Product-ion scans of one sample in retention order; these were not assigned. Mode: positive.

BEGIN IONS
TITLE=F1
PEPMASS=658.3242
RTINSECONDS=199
70.0320 44
116.0437 111
197.1096 56
199.1258 101
217.1166 60
226.1388 65
227.0867 101
263.1255 275
264.1290 43
360.1833 999
361.1866 192
459.2550 49
END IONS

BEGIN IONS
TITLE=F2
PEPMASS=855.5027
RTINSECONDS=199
169.1123 40
197.1099 75
199.0892 44
263.1255 219
296.1856 79
298.1646 210
360.1835 999
361.1865 218
369.2413 69
395.2585 43
397.2381 370
398.2412 79
459.2553 55
468.3144 71
478.2991 61
496.3098 343
497.3129 97
855.5016 155
END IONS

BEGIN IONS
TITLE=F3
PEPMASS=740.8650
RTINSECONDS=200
70.0319 74
166.0646 95
167.0615 53
185.0724 86
209.0739 54
217.1164 210
226.1389 150
233.0798 137
245.1135 111
261.0763 75
263.1253 999
264.1286 180
326.1617 45
351.1937 157
379.1901 87
478.2626 80
588.3021 47
610.8199 84
611.3211 75
633.3387 46
714.3839 134
715.3876 59
END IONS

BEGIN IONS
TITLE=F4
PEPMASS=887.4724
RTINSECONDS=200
120.0545 38
155.0593 57
183.1297 75
211.1267 65
233.1127 70
252.1204 70
261.1099 94
337.2141 330
338.2172 63
365.2106 465
366.2135 96
408.1861 45
480.2780 553
481.2817 140
505.2419 44
512.2842 44
562.2650 42
627.3510 99
744.4117 62
772.4069 137
773.4091 59
887.4719 999
END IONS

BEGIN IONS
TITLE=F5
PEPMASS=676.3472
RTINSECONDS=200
70.0314 144
120.0544 293
166.0651 141
189.0676 774
205.0791 184
213.1057 248
226.1392 174
245.1502 130
263.1251 999
264.1292 184
273.1472 272
318.1703 151
347.1995 272
375.1951 591
376.1620 141
376.1964 145
386.2365 208
443.2601 145
460.2871 803
461.2893 237
488.2832 588
489.2852 216
END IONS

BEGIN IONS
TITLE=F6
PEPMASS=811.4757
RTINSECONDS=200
155.0593 78
169.1123 68
197.1091 52
226.1385 59
254.1355 146
263.1254 251
308.1851 40
325.2137 146
351.1932 55
353.2099 224
354.2135 41
360.1831 999
361.1862 235
424.2862 138
452.2817 172
453.2858 47
459.2550 42
811.4719 61
END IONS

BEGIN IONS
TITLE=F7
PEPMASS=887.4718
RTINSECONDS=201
155.0590 67
183.1294 91
211.1264 75
233.1126 75
245.1137 49
252.1202 75
261.1099 92
337.2145 364
338.2177 72
365.2105 518
366.2136 99
383.2214 79
408.1852 55
480.2783 578
481.2812 152
512.2845 44
562.2651 47
627.3502 119
744.4100 63
772.4054 141
773.4098 66
887.4713 999
END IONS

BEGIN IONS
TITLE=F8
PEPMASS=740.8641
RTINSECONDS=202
70.0315 112
120.0545 67
166.0645 112
183.1286 106
213.1062 75
217.1165 239
226.1385 157
229.1385 112
233.0790 90
244.1133 65
245.1131 99
263.1252 999
264.1288 176
266.1009 101
326.1613 65
351.1936 358
352.1967 83
379.1893 246
450.2655 113
478.2616 220
479.2645 72
714.3848 131
END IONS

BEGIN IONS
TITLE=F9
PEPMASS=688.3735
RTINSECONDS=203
70.0317 111
116.0437 257
155.0595 72
169.1124 999
170.1159 103
197.1097 249
302.1381 60
310.2025 80
338.1249 615
339.1279 124
409.2018 584
410.2046 150
410.2443 64
437.1979 758
438.2007 198
550.2844 180
551.2894 58
568.3333 146
568.8347 114
573.3144 132
607.3080 75
683.4010 74
END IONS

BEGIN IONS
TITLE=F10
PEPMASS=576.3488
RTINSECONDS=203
70.0320 192
86.0655 376
155.0590 179
183.1297 340
211.1262 266
231.1542 541
331.1832 92
342.1944 177
342.6951 80
356.1917 140
390.7223 470
391.2243 247
404.7203 999
405.2218 593
405.7231 161
410.2453 148
447.2662 323
447.7667 215
461.2654 379
461.7649 195
517.8073 91
574.3564 357
END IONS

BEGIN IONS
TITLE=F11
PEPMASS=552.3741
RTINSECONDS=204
70.0318 123
86.0654 77
183.1294 427
184.1325 57
211.1265 494
212.1297 78
229.1385 999
230.1416 158
324.2179 89
342.2294 49
552.3731 68
END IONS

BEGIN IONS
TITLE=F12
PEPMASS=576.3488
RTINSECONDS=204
70.0321 187
86.0654 410
155.0590 164
183.1294 358
211.1259 278
229.1382 144
231.1543 526
263.1252 117
331.1830 111
342.1949 191
356.1913 129
390.7223 458
391.2244 241
404.7194 999
405.2214 594
405.7238 181
410.2437 140
447.2657 273
447.7671 154
461.2667 254
461.7654 196
574.3550 129
END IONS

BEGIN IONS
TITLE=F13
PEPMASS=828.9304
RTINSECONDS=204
115.0598 51
209.0742 42
226.1024 155
244.1140 252
245.1149 53
323.1609 69
341.1728 999
342.1754 196
395.2214 71
406.2021 80
434.1980 211
435.2016 48
436.2501 74
488.2468 59
526.2671 124
531.2536 83
616.3452 62
644.3412 112
645.3439 101
673.3388 242
674.3427 96
END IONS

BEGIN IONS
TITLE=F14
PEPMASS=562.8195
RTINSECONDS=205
70.0320 155
86.0655 74
120.0542 215
169.1124 76
171.1278 351
183.1285 90
199.1255 410
217.1161 122
227.0860 103
229.1373 64
245.0988 999
246.1029 117
263.1253 81
342.1725 252
344.1733 95
351.1940 75
358.2026 81
427.2650 105
455.2607 233
456.2628 75
472.2904 84
486.2690 87
END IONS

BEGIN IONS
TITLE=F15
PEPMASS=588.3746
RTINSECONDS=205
70.0318 156
86.0656 253
120.0542 305
183.1292 722
184.1323 103
199.1618 128
211.1265 722
212.1297 99
217.1165 751
218.1198 116
227.1588 88
231.1544 178
245.1136 999
246.1165 181
324.2174 196
342.2291 132
358.2040 492
359.2075 147
441.3017 141
443.2963 118
471.2916 196
588.3743 199
END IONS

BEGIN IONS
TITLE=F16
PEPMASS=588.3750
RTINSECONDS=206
70.0316 194
86.0655 283
120.0542 299
183.1292 722
184.1331 83
199.1618 120
211.1266 665
212.1298 93
217.1165 731
218.1195 124
227.1589 87
231.1543 179
245.1134 999
246.1161 173
324.2180 192
342.2294 77
358.2035 440
359.2075 118
441.3010 140
443.2979 111
471.2923 169
588.3746 170
END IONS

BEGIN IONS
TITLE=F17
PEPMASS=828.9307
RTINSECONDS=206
115.0595 48
209.0747 42
226.1022 166
244.1141 248
245.1160 47
323.1611 69
341.1725 999
342.1755 185
395.2224 74
406.2021 70
434.1983 198
435.2013 50
436.2498 67
488.2467 57
526.2673 113
531.2535 83
616.3441 69
644.3410 100
645.3443 97
673.3391 238
674.3416 104
END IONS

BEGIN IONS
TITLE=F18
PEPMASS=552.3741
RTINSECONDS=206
70.0317 268
86.0654 140
115.0591 122
120.0544 199
129.0764 78
147.0530 84
169.1118 68
181.0768 215
183.1293 564
197.1092 76
198.1051 85
209.0737 167
211.1265 524
212.1296 114
226.1018 164
229.1381 999
230.1411 174
244.1146 321
324.2174 102
341.1725 239
342.1746 67
552.3736 73
END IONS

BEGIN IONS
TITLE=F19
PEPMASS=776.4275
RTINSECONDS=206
115.0593 108
120.0539 103
209.0747 119
213.1058 999
214.1091 138
226.1024 298
230.0982 108
245.0985 794
246.1029 101
263.1248 115
296.1848 111
323.1604 121
406.2024 113
434.1974 263
436.2498 107
542.2623 206
583.3229 247
584.3245 104
644.3403 116
689.3344 229
690.3383 112
725.4200 155
END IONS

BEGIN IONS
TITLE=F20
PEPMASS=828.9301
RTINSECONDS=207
115.0597 54
209.0745 50
226.1020 175
244.1142 258
245.1149 52
323.1611 75
341.1725 999
342.1751 185
395.2227 68
406.2020 67
434.1977 201
435.2016 51
436.2499 62
488.2462 52
526.2671 112
531.2534 79
616.3445 55
644.3406 100
645.3431 100
673.3382 223
674.3409 92
END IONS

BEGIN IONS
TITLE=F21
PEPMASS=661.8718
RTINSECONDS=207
70.0315 62
86.0653 53
120.0543 41
148.0379 44
197.1094 45
199.0887 43
245.0983 999
246.1010 142
296.1855 55
297.1761 42
298.1642 109
342.1723 82
355.1517 46
397.2380 175
398.2407 51
455.2606 86
472.2881 42
496.3089 183
497.3134 51
583.3232 179
584.3260 74
END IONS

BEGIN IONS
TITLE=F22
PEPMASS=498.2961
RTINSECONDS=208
70.0315 249
86.0659 252
101.0420 190
116.0435 923
120.0545 671
169.1128 183
171.1282 999
195.0949 181
197.1100 204
199.1256 854
217.1163 467
226.1016 332
227.0856 469
229.1369 148
245.1131 552
342.1722 937
343.1754 193
358.2047 155
427.2621 346
455.2592 484
456.2629 140
472.2888 168
END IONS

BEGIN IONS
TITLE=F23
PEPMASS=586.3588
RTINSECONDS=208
70.0316 117
86.0655 76
120.0544 52
183.1293 377
184.1322 50
211.1264 516
212.1293 72
217.1166 51
245.1135 57
263.1251 999
264.1283 196
306.2068 47
324.2179 102
376.2143 50
586.3589 92
END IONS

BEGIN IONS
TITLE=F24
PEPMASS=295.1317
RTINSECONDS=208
103.0261 111
113.0072 130
120.0542 999
121.0577 91
130.0398 159
131.0468 60
222.1105 187
END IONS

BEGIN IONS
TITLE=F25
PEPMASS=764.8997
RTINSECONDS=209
115.0596 56
116.0438 55
120.0542 59
209.0749 52
213.1060 999
214.1093 122
226.1022 160
263.1253 45
323.1611 56
360.1829 55
395.2219 89
406.2015 63
434.1981 158
435.2009 43
436.2500 55
526.2668 137
531.2536 67
616.3433 46
644.3409 80
645.3441 95
673.3392 219
674.3414 98
END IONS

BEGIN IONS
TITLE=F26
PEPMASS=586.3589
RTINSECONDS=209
70.0316 123
86.0651 65
120.0544 46
183.1293 370
184.1332 53
211.1264 504
212.1296 76
263.1251 999
264.1282 202
306.2061 43
324.2180 92
376.2149 46
586.3591 85
END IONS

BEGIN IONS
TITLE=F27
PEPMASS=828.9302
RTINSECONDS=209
115.0596 48
226.1024 184
244.1141 275
245.1154 53
263.1254 51
323.1620 72
341.1727 999
342.1746 202
360.1829 72
395.2211 70
406.2021 82
434.1985 204
435.1997 56
436.2509 59
488.2461 50
526.2681 131
531.2537 81
616.3463 50
644.3403 92
645.3431 90
673.3384 238
674.3418 97
END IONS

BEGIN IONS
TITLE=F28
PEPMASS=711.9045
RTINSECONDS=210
70.0319 232
86.0657 291
116.0437 394
120.0549 294
169.1127 233
189.0675 951
197.1091 272
211.1258 225
226.1020 325
227.0863 450
229.1389 251
230.0975 347
263.1248 224
296.1858 337
331.1521 307
342.1724 283
455.2597 371
583.3246 715
584.3254 264
698.3896 999
699.3926 428
708.4102 336
END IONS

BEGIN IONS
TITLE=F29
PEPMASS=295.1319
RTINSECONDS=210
91.0234 60
103.0247 112
113.0071 99
120.0544 999
121.0572 64
130.0401 155
131.0455 47
222.1118 158
223.1199 40
END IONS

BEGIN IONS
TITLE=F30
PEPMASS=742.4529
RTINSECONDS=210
127.0610 196
155.0589 494
183.1294 792
211.1266 999
212.1298 130
217.1165 119
231.1544 329
245.1135 140
284.1270 269
302.1384 236
324.2179 435
370.2043 125
371.2013 167
399.1958 291
441.3019 840
442.3052 242
484.2884 268
512.2838 290
597.3754 182
625.3708 310
626.3734 139
742.4519 365
END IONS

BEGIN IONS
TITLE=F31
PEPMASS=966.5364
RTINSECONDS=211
263.1252 138
360.1833 999
361.1863 217
381.2060 51
409.2020 154
480.2783 51
508.2737 215
509.2766 57
607.3447 88
END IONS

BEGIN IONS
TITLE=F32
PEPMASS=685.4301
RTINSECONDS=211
70.0318 112
86.0654 172
183.1295 810
184.1326 96
185.1447 178
211.1265 999
212.1296 137
213.1419 89
217.1164 365
229.1382 107
231.1542 422
245.1133 624
246.1164 103
324.2180 423
342.1718 257
358.2035 84
441.3015 589
442.3050 169
455.2607 240
510.7997 101
568.3480 132
685.4291 255
END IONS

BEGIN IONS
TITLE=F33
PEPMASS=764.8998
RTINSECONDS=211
115.0594 50
116.0435 58
120.0548 56
209.0741 45
213.1059 999
214.1089 126
226.1021 159
323.1609 56
360.1825 94
395.2221 97
406.2014 63
434.1983 163
436.2499 61
473.2720 57
526.2666 128
527.2699 45
531.2543 69
616.3456 43
644.3411 86
645.3427 97
673.3384 221
674.3415 92
END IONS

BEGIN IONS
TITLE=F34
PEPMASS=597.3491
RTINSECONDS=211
70.0317 427
86.0657 575
116.0433 886
120.0543 468
169.1119 291
183.1289 309
189.0670 282
197.1107 314
226.1024 498
227.0870 597
242.1333 257
245.1014 476
263.1256 275
298.1656 540
342.1718 507
360.1825 257
397.2358 648
455.2609 443
496.3093 999
497.3121 330
583.3225 569
593.3663 313
END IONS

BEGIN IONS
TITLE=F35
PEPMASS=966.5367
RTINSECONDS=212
263.1256 149
360.1836 999
361.1867 212
381.2063 56
409.2024 164
480.2783 47
508.2743 202
509.2773 60
607.3445 80
END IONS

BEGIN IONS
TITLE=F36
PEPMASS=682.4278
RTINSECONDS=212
86.0656 460
183.1293 600
185.1452 616
211.1267 799
213.1059 212
213.1427 354
217.0650 189
229.1387 999
231.1545 858
245.1145 326
324.2178 392
342.1733 185
404.7202 227
441.3020 729
455.2613 217
461.2652 242
462.2717 200
510.8003 567
511.3013 385
567.3438 358
567.8453 294
568.3473 207
END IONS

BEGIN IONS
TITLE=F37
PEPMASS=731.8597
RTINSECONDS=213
70.0315 97
120.0538 44
129.0768 50
166.0649 102
169.1123 43
181.0775 40
209.0750 59
217.1163 169
226.1390 241
245.1125 46
263.1252 999
264.1287 170
326.1613 49
340.1229 97
389.2109 49
459.2034 48
585.3397 44
714.3835 151
715.3891 81
END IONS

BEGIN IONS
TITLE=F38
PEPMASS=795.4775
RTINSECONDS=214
86.0656 294
183.1293 282
199.0889 236
209.0742 201
211.1265 358
227.0864 215
231.1543 589
280.1530 403
308.1495 198
326.1609 277
393.2428 308
421.2387 226
439.2491 256
441.3019 434
478.2615 206
496.2738 192
566.3176 208
680.3931 266
680.8948 202
736.9362 210
737.4384 180
795.4767 999
END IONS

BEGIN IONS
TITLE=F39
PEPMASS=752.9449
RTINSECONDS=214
263.1253 335
264.1284 56
360.1833 999
361.1866 249
638.3509 40
751.4371 53
END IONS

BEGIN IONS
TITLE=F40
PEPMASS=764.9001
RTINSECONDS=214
70.0318 59
120.0545 60
183.1294 97
211.1267 79
213.1060 999
214.1095 132
226.1023 165
263.1250 111
323.1607 61
360.1833 395
361.1862 89
395.2221 95
406.2020 62
434.1982 183
526.2667 152
531.2538 67
644.3409 90
645.3429 101
673.3397 230
674.3423 90
707.3929 169
707.8936 108
END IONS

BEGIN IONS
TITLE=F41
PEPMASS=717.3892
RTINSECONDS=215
169.1125 200
197.1102 66
245.0983 999
246.1016 125
292.1174 60
296.1850 65
310.1289 178
342.1724 130
381.2058 279
409.2018 602
410.2050 145
427.2651 59
455.2610 184
472.2885 76
480.2782 146
508.2737 513
509.2768 145
555.3282 75
583.3232 558
584.3265 217
607.3445 151
682.3956 82
END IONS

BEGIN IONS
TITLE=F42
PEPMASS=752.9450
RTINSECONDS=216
263.1254 333
264.1290 55
360.1834 999
361.1865 248
638.3516 45
751.4382 56
END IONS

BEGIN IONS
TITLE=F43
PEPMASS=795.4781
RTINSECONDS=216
70.0317 220
86.0654 438
183.1290 435
189.0677 384
199.0890 347
209.0751 300
211.1272 510
227.0865 281
231.1545 841
280.1536 556
308.1495 252
324.2182 249
326.1603 356
393.2425 464
421.2383 277
439.2498 358
441.3025 513
478.2639 306
566.3152 223
680.3937 290
736.9369 243
795.4761 999
END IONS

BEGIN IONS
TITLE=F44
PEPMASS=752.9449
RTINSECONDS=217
263.1254 361
264.1283 61
360.1833 999
361.1864 244
638.3522 43
751.4384 52
END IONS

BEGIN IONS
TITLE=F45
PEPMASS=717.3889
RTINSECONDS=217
70.0321 82
86.0656 89
120.0542 80
169.1123 210
189.0679 445
197.1104 84
245.0986 999
246.1021 131
292.1165 71
296.1851 77
310.1291 174
342.1718 137
381.2059 280
409.2016 546
410.2045 137
455.2600 156
480.2780 134
508.2741 440
509.2759 146
583.3233 330
584.3165 259
607.3459 124
END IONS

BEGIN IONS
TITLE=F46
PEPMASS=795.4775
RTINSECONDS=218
70.0315 191
86.0653 461
120.0540 198
169.1121 209
171.0550 178
183.1293 405
189.0674 999
197.1105 245
199.0891 218
211.1263 430
227.0862 190
229.1388 190
231.1545 555
263.1253 369
280.1528 289
324.2168 173
326.1623 257
360.1836 273
393.2422 212
441.3029 242
680.3923 177
795.4758 464
END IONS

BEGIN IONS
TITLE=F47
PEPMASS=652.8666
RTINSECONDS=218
116.0438 374
169.1126 525
197.1102 171
226.1026 193
227.0868 239
245.1110 147
292.1169 160
296.1850 142
310.1288 390
342.1723 428
381.2063 559
409.2025 999
410.2047 264
427.2651 172
455.2614 436
456.2639 133
480.2776 223
508.2735 726
509.2762 230
583.3230 661
584.3262 262
607.3451 196
END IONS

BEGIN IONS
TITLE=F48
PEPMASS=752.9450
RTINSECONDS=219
263.1254 347
264.1287 61
360.1833 999
361.1862 238
638.3502 40
751.4378 50
END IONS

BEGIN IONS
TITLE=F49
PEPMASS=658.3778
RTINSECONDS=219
70.0316 135
86.0656 62
120.0544 108
169.1121 118
183.1292 79
197.1101 80
211.1270 89
217.1159 97
245.0990 999
246.1017 123
342.1725 237
343.1747 62
409.2021 61
427.2668 101
455.2604 195
456.2634 63
472.2875 109
486.2666 69
555.3267 65
583.3232 383
584.3257 149
638.3503 78
END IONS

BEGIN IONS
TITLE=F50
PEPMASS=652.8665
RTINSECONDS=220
116.0438 437
169.1125 592
197.1096 168
226.1024 195
227.0863 248
245.1109 163
292.1175 161
296.1847 141
310.1288 423
342.1718 440
381.2057 573
409.2018 999
410.2047 248
427.2646 175
455.2607 429
472.2880 148
480.2784 227
508.2737 658
509.2771 210
583.3228 651
584.3256 250
607.3447 181
END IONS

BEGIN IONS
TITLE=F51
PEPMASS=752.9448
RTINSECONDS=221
70.0321 45
183.1299 60
189.0675 114
211.1272 47
263.1254 337
264.1295 55
360.1834 999
361.1855 218
638.3529 43
751.4364 53
END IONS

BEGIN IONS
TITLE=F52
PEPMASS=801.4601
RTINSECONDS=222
70.0322 144
86.0659 93
169.1125 699
183.1291 319
189.0678 239
197.1089 214
211.1263 351
310.2010 110
338.1255 566
342.2292 664
343.2328 121
409.2019 578
410.2047 165
437.1973 999
438.2012 247
449.2339 110
550.2847 312
551.2871 92
607.3065 163
681.4190 137
681.9205 107
799.4827 126
END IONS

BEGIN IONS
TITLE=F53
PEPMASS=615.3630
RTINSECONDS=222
70.0317 416
86.0654 539
116.0434 901
120.0545 568
129.0762 250
169.1127 612
183.1284 387
195.0956 333
197.1106 302
211.1266 440
226.1020 296
227.0856 514
245.1131 423
308.1838 294
314.1752 239
342.1721 999
358.2048 263
427.2641 385
455.2604 589
472.2881 290
583.3221 772
584.3250 290
END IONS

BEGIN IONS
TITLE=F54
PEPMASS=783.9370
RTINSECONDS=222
86.0657 430
183.1296 283
189.0673 281
199.0877 411
211.1267 411
227.0863 999
229.1388 252
263.1266 583
298.1663 260
324.2180 266
340.1781 458
345.1460 309
360.1822 282
397.2371 396
441.3034 691
455.2597 271
489.2339 690
490.2383 257
496.3078 594
583.3231 549
584.3269 275
782.3954 333
END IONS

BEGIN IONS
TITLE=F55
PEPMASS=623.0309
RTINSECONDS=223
189.0679 107
269.9244 42
287.9354 43
289.9306 66
290.9152 42
329.9476 41
331.9441 141
333.9386 49
351.9500 108
353.9478 47
393.9629 236
413.9719 147
415.9657 154
455.9840 199
457.9802 61
475.9893 211
477.9854 354
540.0044 999
541.0074 98
558.0158 322
623.0316 869
END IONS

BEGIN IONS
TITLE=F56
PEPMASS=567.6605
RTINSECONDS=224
70.0317 185
86.0655 266
118.0598 127
169.1123 999
170.1156 106
183.1296 160
197.1094 255
211.1269 101
231.1543 338
241.0672 82
338.1252 395
339.1283 85
404.7190 128
409.2018 298
410.2060 85
437.1973 368
438.2005 114
461.2645 84
496.8017 87
510.8000 189
511.3012 122
550.2864 86
END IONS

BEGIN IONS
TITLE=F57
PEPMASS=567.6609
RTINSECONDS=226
70.0318 210
86.0655 338
118.0594 164
169.1124 999
170.1156 138
183.1299 181
197.1094 310
211.1268 95
231.1539 302
241.0666 95
338.1250 464
339.1296 98
388.7364 85
404.7207 126
409.2019 326
410.2044 106
437.1988 376
438.1996 105
461.2641 82
510.7994 169
511.3013 119
550.2848 87
END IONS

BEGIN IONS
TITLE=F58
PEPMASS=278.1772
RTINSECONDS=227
91.0240 449
105.0415 527
115.0270 131
117.0430 659
129.0443 237
141.0461 102
155.0630 370
178.0570 308
179.0650 372
191.0663 999
192.0716 258
193.0812 165
203.0673 304
204.0748 348
205.0826 518
217.0840 113
218.0918 682
219.0957 118
233.1163 674
234.1199 125
251.0666 232
278.1772 303
END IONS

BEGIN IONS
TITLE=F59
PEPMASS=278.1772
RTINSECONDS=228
91.0242 447
105.0416 516
115.0272 125
117.0430 651
129.0443 242
141.0459 108
155.0631 403
178.0571 308
179.0646 374
191.0660 999
192.0720 285
193.0805 185
203.0673 316
204.0745 339
205.0828 550
217.0843 127
218.0918 660
233.0544 103
233.1165 658
234.1198 128
251.0665 326
278.1768 324
END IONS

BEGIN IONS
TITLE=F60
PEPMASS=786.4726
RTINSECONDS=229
70.0316 243
86.0656 508
183.1290 532
189.0673 264
211.1261 683
231.1541 999
232.1575 185
280.1528 335
308.1484 159
324.2172 301
393.2434 421
421.2389 353
441.3007 670
442.3057 204
478.2629 387
552.3190 208
566.3170 301
566.8165 163
614.8455 211
615.3453 171
671.3873 207
711.3924 158
END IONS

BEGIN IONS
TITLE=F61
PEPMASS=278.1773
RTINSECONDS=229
91.0240 482
105.0417 571
115.0272 152
117.0430 683
129.0442 234
141.0455 116
155.0627 415
178.0571 311
179.0647 380
191.0662 999
192.0718 288
193.0808 153
203.0670 376
204.0745 351
205.0826 569
217.0845 133
218.0919 673
219.0955 101
233.1164 671
234.1193 111
251.0667 316
278.1769 281
END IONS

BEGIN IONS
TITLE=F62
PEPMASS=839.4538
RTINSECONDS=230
169.1126 188
227.0862 218
263.1284 119
310.1289 167
340.1771 117
342.1719 80
381.2061 298
409.2020 814
410.2047 179
455.2604 122
480.2776 229
481.2810 69
489.2340 300
490.2372 81
508.2734 999
509.2764 299
510.2784 65
583.3230 490
584.3257 178
607.3441 415
608.3469 157
809.4212 121
END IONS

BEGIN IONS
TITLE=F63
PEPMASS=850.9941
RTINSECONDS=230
86.0657 198
169.1124 613
183.1288 245
189.0681 173
197.1092 149
211.1266 293
231.1541 611
324.2175 196
338.1253 367
381.2045 196
409.2020 970
410.2059 229
437.1975 999
438.2011 242
441.3024 475
480.2772 168
508.2730 551
509.2769 168
550.2853 411
551.2874 143
607.3157 225
607.3360 238
END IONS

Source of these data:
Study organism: Skin microbe isolates
Mass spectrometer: impact HD
Preparation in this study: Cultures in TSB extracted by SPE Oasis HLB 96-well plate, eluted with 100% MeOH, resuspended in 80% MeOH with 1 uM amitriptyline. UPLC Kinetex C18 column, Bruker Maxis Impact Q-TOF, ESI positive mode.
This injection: material: culture extract of skin isolate; extract: SPE HLB, 100% MeOH elution; setting: human skin isolate; medium: TSB
Dataset: Human Skin Microbiome Isolates
MassIVE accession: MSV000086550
